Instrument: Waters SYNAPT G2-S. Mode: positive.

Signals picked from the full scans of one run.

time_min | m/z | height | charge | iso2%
0.38 | 615.3226 | 2.5e3 | - | -
0.38 | 643.3497 | 2.5e3 | - | -
0.38 | 511.3830 | 2.5e3 | - | -
0.38 | 481.2169 | 2.4e3 | - | -
0.38 | 249.1227 | 2.4e3 | - | -
0.38 | 848.5132 | 2.4e3 | - | -
0.38 | 403.1623 | 2.4e3 | - | -
0.38 | 553.3909 | 2.4e3 | - | -
0.38 | 285.0936 | 2.4e3 | - | -
0.38 | 121.0283 | 2.3e3 | - | -
0.38 | 517.2449 | 2.3e3 | - | -
0.38 | 365.1565 | 2.3e3 | - | -
0.38 | 577.3891 | 2.3e3 | - | -
0.38 | 179.0855 | 2.2e3 | - | -
0.38 | 678.4768 | 2.2e3 | - | -
0.38 | 636.3811 | 2.2e3 | - | -
0.38 | 740.4613 | 2.2e3 | - | -
0.38 | 217.1042 | 2.2e3 | - | -
0.38 | 151.0750 | 2.2e3 | - | -
0.38 | 266.1724 | 2.2e3 | - | -
0.38 | 467.2445 | 2.2e3 | - | -
0.38 | 571.9278 | 2.1e3 | - | -
0.38 | 409.1817 | 2.1e3 | - | -
0.38 | 441.2338 | 2.1e3 | - | -
0.38 | 467.3565 | 2.1e3 | - | -
0.38 | 310.3099 | 2.1e3 | - | -
0.38 | 423.3300 | 2.1e3 | - | -
0.38 | 804.4871 | 2.1e3 | - | -
0.38 | 836.5911 | 2.1e3 | - | -
0.38 | 250.1774 | 2.1e3 | - | -
0.38 | 465.3411 | 2.0e3 | - | -
0.38 | 95.0857 | 2.0e3 | - | -
0.38 | 460.2705 | 2.0e3 | - | -
0.38 | 892.5400 | 2.0e3 | - | -
0.38 | 305.0571 | 1.9e3 | - | -
0.38 | 760.4615 | 1.9e3 | - | -
0.38 | 263.1385 | 1.9e3 | - | -
0.38 | 81.0699 | 1.9e3 | - | -
0.38 | 284.2942 | 1.9e3 | - | -
0.38 | 972.7174 | 1.8e3 | - | -
0.38 | 571.2728 | 1.8e3 | - | -
0.38 | 335.1671 | 1.8e3 | - | -
0.38 | 766.5282 | 1.8e3 | - | -
0.38 | 230.2473 | 1.8e3 | - | -
0.38 | 370.2691 | 1.8e3 | - | -
0.38 | 788.6069 | 1.7e3 | - | -
0.38 | 369.3833 | 1.7e3 | - | -
0.38 | 643.4597 | 1.7e3 | - | -
0.38 | 709.4204 | 1.6e3 | - | -
0.38 | 343.1407 | 1.6e3 | - | -
0.38 | 562.9120 | 1.6e3 | - | -
0.38 | 226.1800 | 1.6e3 | - | -
0.38 | 557.3186 | 1.6e3 | - | -
0.38 | 179.0636 | 1.5e3 | - | -
0.38 | 384.2349 | 1.5e3 | - | -
0.38 | 265.1637 | 1.5e3 | - | -
0.38 | 814.4982 | 1.4e3 | - | -
0.38 | 163.1477 | 1.4e3 | - | -
0.38 | 173.1328 | 1.3e3 | - | -
0.38 | 816.6386 | 1.2e3 | - | -
0.40 | 338.3410 | 4.2e4 | 1 | 4
0.40 | 359.0648 | 4.1e4 | 1 | -
0.40 | 341.3045 | 3.2e4 | 1 | -
0.40 | 313.2732 | 1.4e4 | 1 | -
0.40 | 271.2625 | 7.8e3 | 1 | -
0.40 | 381.2967 | 7.7e3 | 1 | -
0.40 | 713.5159 | 7.0e3 | 1 | -
0.40 | 226.9778 | 5.1e3 | - | -
0.40 | 349.1824 | 5.1e3 | - | -
0.40 | 547.3296 | 4.9e3 | 1 | -
0.40 | 531.3482 | 4.8e3 | - | -
0.40 | 261.1293 | 4.8e3 | - | -
0.40 | 305.1561 | 4.7e3 | - | -
0.40 | 487.3234 | 4.7e3 | 1 | -
0.40 | 555.2993 | 4.7e3 | 1 | -
0.40 | 393.2087 | 4.5e3 | - | -
0.40 | 427.3557 | 4.2e3 | - | -
0.40 | 311.1656 | 4.1e3 | - | -
0.40 | 437.2349 | 4.1e3 | - | -
0.40 | 245.0780 | 3.9e3 | - | -
0.40 | 411.3610 | 3.8e3 | - | -
0.40 | 339.1981 | 3.7e3 | - | -
0.40 | 380.2240 | 3.7e3 | - | -
0.40 | 569.3142 | 3.7e3 | - | -
0.40 | 481.2601 | 3.6e3 | - | -
0.40 | 97.9688 | 3.6e3 | - | -
0.40 | 575.3748 | 3.5e3 | 1 | -
0.40 | 525.2864 | 3.5e3 | - | -
0.40 | 621.4146 | 3.2e3 | - | -
0.40 | 619.4009 | 3.1e3 | - | -
0.40 | 635.3818 | 3.1e3 | - | -
0.40 | 685.4660 | 3.1e3 | - | -
0.40 | 163.0387 | 3.0e3 | - | -
0.40 | 311.2933 | 2.9e3 | - | -
0.40 | 597.4153 | 2.9e3 | - | -
0.40 | 773.5148 | 2.9e3 | 1 | -
0.40 | 551.3277 | 2.7e3 | - | -
0.40 | 489.2081 | 2.6e3 | - | -
0.40 | 641.4420 | 2.5e3 | - | -
0.40 | 679.4050 | 2.3e3 | - | -
0.40 | 613.3392 | 2.1e3 | - | -
0.40 | 265.2521 | 2.1e3 | - | -
0.40 | 700.4245 | 2.0e3 | - | -
0.40 | 399.2692 | 2.0e3 | - | -
0.40 | 555.4079 | 2.0e3 | - | -
0.40 | 509.3667 | 1.9e3 | - | -
0.40 | 665.3938 | 1.9e3 | - | -
0.40 | 457.2685 | 1.9e3 | - | -
0.40 | 599.4331 | 1.9e3 | - | -
0.40 | 537.4090 | 1.8e3 | - | -
0.40 | 687.3755 | 1.8e3 | - | -
0.40 | 325.2729 | 1.8e3 | - | -
0.40 | 105.0451 | 1.8e3 | - | -
0.40 | 540.4610 | 1.8e3 | - | -
0.40 | 413.3768 | 1.7e3 | - | -
0.40 | 312.3253 | 1.7e3 | - | -
0.40 | 657.3648 | 1.6e3 | - | -
0.40 | 360.3225 | 1.6e3 | - | -
0.40 | 631.3895 | 1.5e3 | - | -
0.40 | 409.3454 | 1.5e3 | - | -
0.40 | 537.2799 | 1.4e3 | - | -
0.40 | 431.3507 | 1.4e3 | - | -
0.41 | 299.2938 | 1.1e4 | 1 | -
0.41 | 625.4630 | 1.0e4 | 1 | -
0.41 | 669.4895 | 8.8e3 | 1 | -
0.41 | 581.4370 | 5.6e3 | 1 | -
0.41 | 757.5416 | 5.0e3 | - | -
0.41 | 801.5679 | 4.0e3 | 1 | -
0.41 | 110.0601 | 3.6e3 | - | -
0.41 | 729.4891 | 3.6e3 | 1 | -
0.41 | 351.2009 | 2.5e3 | - | -
0.41 | 845.5948 | 2.4e3 | 1 | -
0.41 | 495.2642 | 2.3e3 | - | -
0.41 | 731.4022 | 2.2e3 | - | -
0.41 | 369.3501 | 2.1e3 | - | -
0.41 | 395.3658 | 1.8e3 | - | -
0.41 | 533.3644 | 1.5e3 | - | -
0.41 | 247.2417 | 1.2e3 | - | -
0.43 | 663.4519 | 3.6e4 | 1 | 15
0.43 | 685.4342 | 9.6e3 | 1 | -
0.43 | 607.3896 | 7.5e3 | - | -
0.43 | 371.7158 | 3.1e3 | - | -
0.43 | 392.1554 | 2.9e3 | - | -
0.43 | 397.3814 | 2.5e3 | - | -
0.43 | 522.5974 | 1.3e3 | - | -
0.47 | 701.4074 | 1.2e4 | 1 | 19
0.47 | 406.1711 | 2.9e3 | - | -
0.48 | 420.1873 | 1.8e3 | 1 | -
0.48 | 520.3334 | 1.4e3 | - | -
0.52 | 615.5002 | 1.8e3 | - | -
0.52 | 653.4564 | 1.7e3 | - | -
0.52 | 637.4817 | 1.4e3 | 1 | -
0.52 | 176.0926 | 1.1e3 | - | -
0.52 | 98.0713 | 1.0e3 | - | -
0.52 | 96.0797 | 9.6e2 | - | -
0.52 | 183.1598 | 7.2e2 | - | -
0.52 | 139.1074 | 5.7e2 | - | -
0.54 | 139.0978 | 1.4e3 | - | -
0.54 | 174.0777 | 6.2e2 | - | -
0.54 | 608.3949 | 5.7e2 | - | -
0.54 | 373.1847 | 4.6e2 | - | -
0.54 | 243.1335 | 4.2e2 | - | -
0.54 | 193.1247 | 4.2e2 | - | -
0.55 | 204.1241 | 1.1e3 | - | -
0.55 | 233.1514 | 7.3e2 | - | -
0.55 | 222.1711 | 6.7e2 | - | -
0.55 | 537.3936 | 5.2e2 | - | -
0.55 | 469.3488 | 4.7e2 | - | -
0.55 | 551.6311 | 4.6e2 | - | -
0.57 | 168.1492 | 5.7e2 | - | -
0.57 | 192.0557 | 5.5e2 | - | -
0.57 | 519.1410 | 5.5e2 | - | -
0.57 | 237.1820 | 5.1e2 | - | -
0.57 | 355.0681 | 4.9e2 | - | -
0.57 | 495.4384 | 4.2e2 | - | -
0.59 | 156.1492 | 7.8e2 | - | -
0.59 | 169.1077 | 6.7e2 | - | -
0.59 | 249.1828 | 5.3e2 | - | -
0.59 | 142.1333 | 4.3e2 | - | -
0.59 | 88.0138 | 3.6e2 | - | -
0.60 | 425.3253 | 5.7e2 | - | -
0.60 | 201.8873 | 4.7e2 | - | -
0.60 | 429.0873 | 3.8e2 | - | -
0.60 | 140.9161 | 3.2e2 | - | -
0.62 | 181.1444 | 1.4e3 | - | -
0.62 | 229.8921 | 7.5e2 | - | -
0.62 | 207.1223 | 6.2e2 | - | -
0.62 | 191.1040 | 5.0e2 | - | -
0.62 | 223.1686 | 3.5e2 | - | -
0.62 | 205.1208 | 3.1e2 | - | -
0.64 | 171.1232 | 4.6e2 | - | -
0.64 | 214.1075 | 4.0e2 | - | -
0.64 | 229.1192 | 2.9e2 | - | -
0.67 | 208.1550 | 5.6e2 | - | -
0.67 | 236.1716 | 4.9e2 | - | -
0.67 | 124.0503 | 4.9e2 | - | -
0.67 | 141.1138 | 3.2e2 | - | -
0.69 | 113.0594 | 5.1e2 | - | -
0.69 | 245.1523 | 4.7e2 | - | -
0.69 | 300.8737 | 4.2e2 | - | -
